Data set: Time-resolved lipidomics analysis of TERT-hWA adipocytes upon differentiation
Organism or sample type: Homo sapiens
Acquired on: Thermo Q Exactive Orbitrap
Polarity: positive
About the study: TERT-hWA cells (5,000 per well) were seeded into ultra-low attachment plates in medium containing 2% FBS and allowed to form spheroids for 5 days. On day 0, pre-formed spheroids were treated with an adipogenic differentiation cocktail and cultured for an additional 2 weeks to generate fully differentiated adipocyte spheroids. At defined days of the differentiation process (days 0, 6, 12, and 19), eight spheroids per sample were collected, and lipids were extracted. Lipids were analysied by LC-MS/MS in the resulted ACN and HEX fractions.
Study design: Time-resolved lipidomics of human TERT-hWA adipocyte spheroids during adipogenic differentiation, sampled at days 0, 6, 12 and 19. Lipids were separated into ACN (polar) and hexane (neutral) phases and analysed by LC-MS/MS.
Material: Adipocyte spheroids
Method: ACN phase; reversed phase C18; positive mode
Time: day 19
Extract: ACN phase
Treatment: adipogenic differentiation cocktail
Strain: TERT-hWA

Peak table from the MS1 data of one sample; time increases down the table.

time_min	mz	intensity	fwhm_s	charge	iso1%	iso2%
26.70	463.1314	5.2e4	19	-	-	-
26.70	405.2640	5.0e4	32	-	-	-
26.70	418.2441	4.9e4	42	-	-	-
26.70	344.0351	4.7e4	32	-	-	-
26.75	299.2584	8.7e4	669	-	-	-
26.79	310.2007	6.8e4	143	-	-	-
26.79	287.1476	5.0e4	42	-	-	-
26.79	284.2222	4.4e4	16	-	-	-
26.83	546.3438	1.5e5	570	-	-	-
26.83	774.2743	6.9e4	531	-	-	-
26.83	253.1206	4.8e4	29	-	-	-
26.88	283.1903	9.9e4	879	-	-	-
26.88	301.1637	6.2e4	215	-	-	-
26.88	272.2588	5.7e4	106	-	-	-
26.88	384.3475	5.3e4	16	-	-	-
26.88	524.8349	5.2e4	26	-	-	-
26.88	402.3583	5.1e4	21	-	-	-
26.92	344.1049	1.1e5	1391	-	-	-
26.92	462.1471	9.8e4	172	-	-	-
26.92	316.1754	8.1e4	781	-	-	-
26.92	538.1642	7.8e4	690	-	-	-
26.92	316.2122	6.8e4	40	-	-	-
26.92	301.9885	6.5e4	262	-	-	-
26.92	283.1755	6.2e4	260	-	-	-
26.92	555.4664	6.1e4	188	-	-	-
26.92	311.2948	5.5e4	24	-	-	-
26.92	281.0999	4.5e4	45	-	-	-
26.97	315.2534	1.5e5	679	-	-	-
26.97	271.2272	7.4e4	762	-	-	-
26.97	702.5372	6.8e4	196	-	-	-
26.97	409.9184	5.3e4	50	-	-	-
27.01	391.2643	5.5e4	21	-	-	-
27.01	560.4238	5.4e4	122	-	-	-
27.05	764.5753	1.7e5	536	-	-	-
27.05	411.1729	1.4e5	541	-	-	-
27.05	286.2017	7.9e4	1050	-	-	-
27.05	277.1780	7.0e4	935	-	-	-
27.05	563.3708	6.5e4	390	-	-	-
27.05	369.2978	4.8e4	24	-	-	-
27.05	338.3421	4.7e4	13	-	-	-
27.10	324.2750	1.4e5	890	-	-	-
27.10	256.2638	1.3e5	839	-	-	-
27.10	295.2270	1.0e5	626	-	-	-
27.10	258.1705	7.0e4	1310	-	-	-
27.10	305.2455	6.3e4	69	-	-	-
27.10	328.2485	6.3e4	124	-	-	-
27.10	281.2111	5.7e4	21	-	-	-
27.10	261.1313	5.3e4	26	-	-	-
27.10	297.2055	4.4e4	26	-	-	-
27.14	475.4155	1.8e5	414	-	-	-
27.14	414.3135	1.6e5	592	-	-	-
27.14	362.2167	1.2e5	860	-	-	-
27.14	571.4619	1.2e5	602	-	-	-
27.14	321.2058	7.8e4	368	-	-	-
27.14	371.1014	5.4e4	58	-	-	-
27.14	659.5141	5.4e4	21	-	-	-
27.19	329.1576	1.6e5	831	-	-	-
27.19	470.2465	9.3e4	626	-	-	-
27.19	531.4780	8.8e4	390	-	-	-
27.19	553.1986	7.6e4	1007	-	-	-
27.19	332.8972	7.6e4	225	-	-	-
27.19	330.2641	6.5e4	143	-	-	-
27.19	594.6026	6.4e4	95	-	-	-
27.19	292.1758	6.2e4	29	-	-	-
27.19	833.2432	5.7e4	53	-	-	-
27.19	278.1602	5.6e4	53	-	-	-
27.19	341.2674	5.5e4	16	-	-	-
27.19	364.1754	4.9e4	34	-	-	-
27.23	297.1690	9.6e4	727	-	-	-
27.23	646.4601	6.5e4	172	-	-	-
27.23	326.2544	6.4e4	74	-	-	-
27.23	460.3064	6.1e4	98	-	-	-
27.23	456.2304	5.4e4	21	-	-	-
27.23	290.2774	5.3e4	58	-	-	-
27.28	492.4420	1.8e5	329	-	-	-
27.28	261.2428	1.3e5	743	-	-	-
27.28	349.2372	7.4e4	376	-	-	-
27.28	344.0351	5.8e4	13	-	-	-
27.32	428.1994	1.4e5	746	-	-	-
27.32	311.2948	6.3e4	32	-	-	-
27.36	273.1391	7.1e4	58	-	-	-
27.36	257.1749	6.9e4	371	-	-	-
27.36	280.1757	6.1e4	56	-	-	-
27.41	251.1264	1.4e5	756	-	-	-
27.41	399.2500	6.4e4	576	-	-	-
27.41	391.3113	6.3e4	268	-	-	-
27.41	688.2010	5.4e4	24	-	-	-
27.41	300.2538	5.0e4	37	-	-	-
27.41	488.9565	4.5e4	34	-	-	-
27.45	303.2898	9.4e4	735	-	-	-
27.45	350.2180	5.5e4	29	-	-	-
27.45	336.2384	5.3e4	50	-	-	-
27.45	334.2952	5.1e4	24	-	-	-
27.45	415.3168	4.6e4	13	-	-	-
27.45	468.8728	4.6e4	19	-	-	-
27.50	483.4095	1.7e5	871	-	-	-
27.50	309.2276	1.2e5	890	-	-	-
27.50	453.3987	9.6e4	868	-	-	-
27.50	513.4199	9.1e4	855	-	-	-
27.50	368.2924	8.0e4	647	-	-	-
27.50	321.2407	7.7e4	523	-	-	-
27.50	276.2174	7.3e4	329	-	-	-
27.50	353.2302	5.8e4	90	-	-	-
27.50	285.2062	5.4e4	82	-	-	-
27.54	274.1651	1.4e5	780	-	-	-
27.54	255.1959	1.1e5	882	-	-	-
27.54	288.2255	8.6e4	499	-	-	-
27.54	291.8718	7.3e4	138	-	-	-
27.54	322.8687	6.9e4	154	-	-	-
27.54	276.2620	6.4e4	71	-	-	-
27.58	257.1903	1.5e5	546	-	-	-
27.58	289.9319	1.3e5	278	-	-	-
27.58	433.3319	1.2e5	517	-	-	-
27.58	400.2336	1.0e5	570	-	-	-
27.58	278.1318	9.0e4	435	-	-	-
27.58	407.2796	8.1e4	411	-	-	-
27.58	377.2691	7.1e4	485	-	-	-
27.58	357.9194	7.0e4	135	-	-	-
27.58	304.2124	5.6e4	273	-	-	-
27.63	388.8595	8.0e4	199	-	-	-
27.63	585.4500	7.2e4	238	-	-	-
27.63	386.9191	7.2e4	212	-	-	-
27.63	322.2957	5.6e4	130	-	-	-
27.63	363.3111	5.3e4	34	-	-	-
27.63	253.1206	5.0e4	19	-	-	-
27.67	314.1964	1.5e5	679	-	-	-
27.67	341.1946	7.6e4	706	-	-	-
27.67	391.2583	6.7e4	512	-	-	-
27.67	348.2022	6.7e4	279	-	-	-
27.67	628.1939	5.8e4	48	-	-	-
27.72	403.2332	1.8e5	794	-	-	-
27.72	281.1653	1.3e5	639	-	-	-
27.72	270.2795	1.1e5	916	-	-	-
27.72	306.1914	8.2e4	669	-	-	-
27.72	392.2288	7.6e4	432	-	-	-
27.72	279.1942	6.3e4	177	-	-	-
27.72	538.8006	5.0e4	40	-	-	-
27.72	279.1435	4.6e4	13	-	-	-
27.76	332.0059	1.1e5	615	-	-	-
27.76	332.8402	6.0e4	42	-	-	-
27.76	323.1826	5.3e4	24	-	-	-
27.76	365.1940	4.6e4	32	-	-	-
27.80	374.3270	6.6e4	419	-	-	-
27.80	588.5527	4.7e4	21	-	-	-
27.85	372.3198	1.9e5	759	-	-	-
27.85	420.3197	1.7e5	597	-	-	-
27.85	334.1864	1.5e5	602	-	-	-
27.85	281.2478	1.3e5	751	-	-	-
27.85	262.1654	1.2e5	930	-	-	-
27.85	302.1966	1.1e5	1315	-	-	-
27.85	347.8905	8.5e4	204	-	-	-
27.85	665.4615	6.7e4	209	-	-	-
27.85	470.8127	6.5e4	385	-	-	-
27.85	297.2056	5.7e4	45	-	-	-
27.85	415.8779	5.2e4	42	-	-	-
27.85	278.1602	5.0e4	37	-	-	-
27.85	365.3461	4.7e4	16	-	-	-
27.89	479.3936	1.0e5	462	-	-	-
27.89	422.2905	9.5e4	860	-	-	-
27.89	377.3268	7.8e4	932	-	-	-
27.89	300.1810	6.7e4	244	-	-	-
27.89	369.2976	5.3e4	26	-	-	-
27.89	256.1624	5.2e4	16	-	-	-
27.89	284.2223	5.1e4	19	-	-	-
27.94	562.5207	9.3e4	146	-	-	-
27.94	320.8717	9.0e4	238	-	-	-
27.94	380.2285	6.8e4	199	-	-	-
27.94	267.2686	5.9e4	58	-	-	-
27.94	389.2688	5.4e4	53	-	-	-
27.98	555.1773	6.5e4	119	-	-	-
27.98	261.1313	5.9e4	148	-	-	-
27.98	405.2641	5.9e4	42	-	-	-
27.98	344.2067	4.7e4	26	-	-	-
28.03	253.2165	8.9e4	733	-	-	-
28.03	268.1993	6.8e4	154	-	-	-
28.03	339.1785	6.4e4	124	-	-	-
28.03	284.3314	5.0e4	34	-	-	-
28.07	380.2800	1.4e5	538	-	-	-
28.07	465.3777	8.1e4	842	-	-	-
28.07	362.2273	6.7e4	124	-	-	-
28.11	456.2304	5.5e4	42	-	-	-
28.16	252.9976	1.6e5	709	-	-	-
28.16	251.2007	1.4e5	698	-	-	-
28.16	309.2840	6.5e4	201	-	-	-
28.16	402.3582	6.4e4	135	-	-	-
28.16	257.2115	5.8e4	122	-	-	-
28.20	493.4091	1.8e5	398	-	-	-
28.20	600.4690	1.7e5	1001	-	-	-
28.20	283.1156	1.2e5	687	-	-	-
28.20	332.9995	1.1e5	626	-	-	-
28.20	251.1636	1.0e5	868	-	-	-
28.20	355.1734	6.7e4	416	-	-	-
28.20	289.1777	6.4e4	411	-	-	-
28.20	476.4190	6.2e4	220	-	-	-
28.20	334.2951	5.9e4	21	-	-	-
28.20	341.2677	5.6e4	32	-	-	-
28.24	370.1290	1.7e5	711	-	-	-
28.24	253.1802	1.7e5	786	-	-	-
28.24	311.1845	8.8e4	815	-	-	-
28.24	297.2792	7.2e4	223	-	-	-
28.24	493.4452	6.5e4	124	-	-	-
28.24	291.1940	5.1e4	21	-	-	-
28.24	400.2490	4.6e4	29	-	-	-
28.24	359.2058	4.6e4	26	-	-	-
28.29	336.2021	1.3e5	570	-	-	-
28.29	320.2072	9.9e4	679	-	-	-
28.29	303.9852	7.8e4	390	-	-	-
28.29	524.3960	6.7e4	201	-	-	-
28.29	286.1653	6.0e4	249	-	-	-
28.29	269.0746	4.9e4	26	-	-	-
28.33	389.1124	5.5e4	56	-	-	-
28.33	284.2224	4.8e4	21	-	-	-
28.38	524.8346	7.7e4	175	-	-	-
28.38	311.2948	6.0e4	48	-	-	-
28.38	334.8374	5.1e4	21	-	-	-
28.42	297.2059	5.4e4	21	-	-	-
28.47	279.2322	1.5e5	844	-	-	-
28.47	277.1417	1.3e5	565	-	-	-
28.47	554.1768	1.2e5	831	-	-	-
28.47	344.0352	5.6e4	77	-	-	-
28.51	265.2167	1.9e5	842	-	-	-
28.51	285.2427	9.1e4	562	-	-	-
28.51	456.8474	7.2e4	212	-	-	-
28.51	272.2225	6.7e4	1238	-	-	-
28.51	280.1756	5.6e4	32	-	-	-
28.51	307.1520	5.5e4	34	-	-	-
28.55	628.1942	6.8e4	58	-	-	-
28.55	258.2069	5.7e4	32	-	-	-
28.55	439.8724	5.5e4	27	-	-	-
28.55	563.8224	4.4e4	24	-	-	-
28.60	601.4723	6.3e4	326	-	-	-
28.60	365.1937	4.8e4	16	-	-	-
28.64	274.8817	1.2e5	738	-	-	-
28.64	402.8249	7.3e4	626	-	-	-
28.69	398.8880	1.8e5	408	-	-	-
28.69	330.1702	9.5e4	687	-	-	-
28.69	379.2531	8.8e4	451	-	-	-
28.69	541.4513	7.6e4	898	-	-	-
28.69	328.2485	5.0e4	24	-	-	-
28.73	352.3063	1.3e5	1152	-	-	-
28.73	495.8345	6.8e4	618	-	-	-
28.73	493.8945	5.1e4	50	-	-	-
28.73	302.1591	4.8e4	21	-	-	-
28.73	410.9402	4.8e4	37	-	-	-
28.78	291.1570	5.0e4	29	-	-	-
28.78	306.2642	5.0e4	34	-	-	-
28.78	359.2056	4.8e4	11	-	-	-
28.82	330.9003	1.8e5	411	-	-	-
28.82	395.3566	1.3e5	847	-	-	-
28.82	761.2216	7.1e4	674	-	-	-
28.82	319.2846	6.6e4	366	-	-	-
28.82	290.2774	5.6e4	37	-	-	-
28.82	272.2589	5.3e4	13	-	-	-
28.86	260.1497	1.1e5	576	-	-	-
28.86	274.1886	8.0e4	584	-	-	-
28.86	267.2321	6.5e4	331	-	-	-
28.86	339.1784	6.0e4	101	-	-	-
28.86	538.8009	5.1e4	42	-	-	-
28.86	284.2223	4.7e4	40	-	-	-
28.91	343.1733	1.0e5	589	-	-	-
28.91	338.2322	9.6e4	621	-	-	-
28.91	337.1626	7.5e4	621	-	-	-
28.91	562.5205	6.7e4	87	-	-	-
28.91	477.3333	5.9e4	77	-	-	-
28.91	336.2384	5.1e4	40	-	-	-
28.95	527.4358	1.4e5	996	-	-	-
28.95	400.8281	8.7e4	882	-	-	-
28.95	470.8124	6.5e4	122	-	-	-
28.95	316.2121	6.5e4	132	-	-	-
28.95	456.2304	6.4e4	61	-	-	-
28.95	281.0999	5.1e4	27	-	-	-
28.95	389.1123	5.0e4	48	-	-	-
28.95	346.0319	4.9e4	19	-	-	-
28.95	252.2173	4.4e4	13	-	-	-
29.00	448.3509	7.1e4	411	-	-	-
29.00	493.4449	5.8e4	27	-	-	-
29.04	299.1470	1.7e5	647	-	-	-
29.04	450.3585	1.4e5	615	-	-	-
29.04	323.1826	4.9e4	40	-	-	-
29.08	381.3412	7.4e4	95	-	-	-
29.08	310.2006	7.0e4	69	-	-	-
29.08	468.8727	6.1e4	29	-	-	-
29.13	335.2215	1.4e5	735	-	-	-
29.13	376.2335	9.5e4	759	-	-	-
29.13	322.2957	4.6e4	19	-	-	-
29.17	290.1602	1.2e5	645	-	-	-
29.22	287.9618	1.1e5	446	-	-	-
29.22	463.1317	6.7e4	80	-	-	-
29.22	601.4721	6.2e4	29	-	-	-
29.22	364.1753	5.5e4	45	-	-	-
29.26	276.1447	7.0e4	313	-	-	-
29.26	330.2641	6.6e4	125	-	-	-
29.26	628.1938	6.1e4	21	-	-	-
29.26	429.8439	5.6e4	19	-	-	-
29.26	477.9057	4.5e4	13	-	-	-
29.31	304.1759	1.3e5	581	-	-	-
29.31	420.2601	7.9e4	374	-	-	-
29.31	355.2821	6.6e4	180	-	-	-
29.31	272.2587	6.5e4	50	-	-	-
29.31	555.1773	6.3e4	50	-	-	-
29.35	562.3666	1.7e5	868	-	-	-
29.35	264.9102	7.5e4	246	-	-	-
29.35	257.2114	5.5e4	50	-	-	-
29.39	468.8157	6.3e4	374	-	-	-
29.39	279.1944	5.9e4	80	-	-	-
29.39	274.1714	5.6e4	21	-	-	-
29.44	366.2643	1.1e5	546	-	-	-
29.44	344.2069	4.8e4	13	-	-	-
29.48	351.3305	1.0e5	911	-	-	-
29.48	557.4462	8.4e4	1053	-	-	-
29.48	284.3315	5.6e4	37	-	-	-
29.48	363.3111	5.3e4	37	-	-	-
29.48	280.1757	5.2e4	74	-	-	-
29.53	311.2948	5.9e4	53	-	-	-
29.53	493.4451	5.1e4	16	-	-	-
29.57	765.5786	9.6e4	459	-	-	-
29.57	309.1678	9.1e4	834	-	-	-
29.57	409.3727	8.8e4	570	-	-	-
29.57	425.9070	7.4e4	382	-	-	-
29.57	330.1912	5.5e4	117	-	-	-
29.57	290.2774	4.9e4	19	-	-	-
29.62	311.2206	7.7e4	679	-	-	-
29.62	353.2301	6.4e4	53	-	-	-
29.62	362.2273	5.2e4	24	-	-	-
29.62	556.9443	4.5e4	16	-	-	-
29.62	365.1936	4.5e4	21	-	-	-
29.66	288.1808	1.2e5	834	-	-	-
29.66	371.1015	6.3e4	106	-	-	-
29.66	334.2952	5.6e4	42	-	-	-
29.66	291.8717	5.2e4	24	-	-	-
29.66	631.8096	4.6e4	13	-	-	-
29.70	265.1802	1.2e5	653	-	-	-
29.70	305.2454	6.7e4	90	-	-	-
29.70	307.3042	5.1e4	40	-	-	-
29.70	276.2619	4.9e4	61	-	-	-
29.75	269.1750	1.2e5	594	-	-	-
29.75	307.1520	5.9e4	34	-	-	-
29.75	588.5533	5.9e4	40	-	-	-
29.75	372.0664	4.6e4	19	-	-	-
29.75	411.1997	4.3e4	21	-	-	-
29.79	313.2740	1.1e5	597	-	-	-
29.79	387.1362	6.7e4	207	-	-	-
29.84	477.3334	5.7e4	29	-	-	-
29.84	405.2638	5.5e4	19	-	-	-
29.84	684.8037	5.5e4	26	-	-	-
29.84	278.1602	5.1e4	34	-	-	-
29.88	352.2339	6.5e4	573	-	-	-
29.88	323.1823	5.4e4	42	-	-	-
29.92	256.1759	9.0e4	1152	-	-	-
29.92	276.8788	8.0e4	884	-	-	-
29.92	306.2427	6.7e4	186	-	-	-
29.97	338.2692	1.3e5	530	-	-	-
29.97	563.8223	6.1e4	98	-	-	-
30.01	378.2129	1.6e5	618	-	-	-
30.01	332.2067	1.3e5	610	-	-	-
30.01	326.2690	9.5e4	491	-	-	-
30.01	462.1471	7.6e4	175	-	-	-
30.01	278.2694	7.1e4	1007	-	-	-
30.01	310.2005	6.5e4	98	-	-	-
30.01	493.4452	5.6e4	29	-	-	-
30.01	477.9059	4.9e4	34	-	-	-
30.01	374.0636	4.8e4	13	-	-	-
30.06	584.4742	1.6e5	1163	-	-	-
30.06	268.1757	8.3e4	842	-	-	-
30.06	463.1316	6.4e4	156	-	-	-
30.06	353.1940	6.3e4	257	-	-	-
30.06	336.2383	5.7e4	69	-	-	-
30.10	267.1581	1.3e5	852	-	-	-
30.10	644.4955	1.1e5	762	-	-	-
30.10	319.2846	7.1e4	170	-	-	-
30.10	252.0507	6.9e4	337	-	-	-
30.10	538.8006	5.3e4	61	-	-	-
30.10	291.1940	5.1e4	37	-	-	-
30.10	388.8596	4.9e4	13	-	-	-
30.14	369.8882	1.6e5	850	-	-	-
30.14	276.1809	7.4e4	956	-	-	-
30.14	439.8726	5.1e4	32	-	-	-
30.14	300.2537	5.0e4	29	-	-	-
30.14	359.2056	4.5e4	32	-	-	-
30.19	750.5594	8.1e4	496	-	-	-
30.19	389.3465	7.7e4	738	-	-	-
30.19	832.2418	6.5e4	37	-	-	-
30.23	480.1586	7.6e4	836	-	-	-
30.23	498.4007	7.0e4	196	-	-	-
30.23	300.1810	5.5e4	61	-	-	-
30.23	276.2619	5.3e4	19	-	-	-
30.23	290.2773	5.2e4	21	-	-	-
30.23	688.2003	5.1e4	24	-	-	-
30.28	285.9649	1.1e5	416	-	-	-
30.28	441.2107	6.5e4	318	-	-	-
30.28	416.3741	5.5e4	53	-	-	-
30.28	346.0320	5.0e4	21	-	-	-
30.28	307.1520	5.0e4	27	-	-	-
30.32	295.1157	1.2e5	610	-	-	-
30.32	322.2956	5.9e4	135	-	-	-
30.32	279.1941	5.9e4	24	-	-	-
30.37	427.8472	8.0e4	727	-	-	-
30.37	328.2484	6.2e4	21	-	-	-
30.37	339.1785	6.1e4	130	-	-	-
30.37	493.8945	6.1e4	37	-	-	-
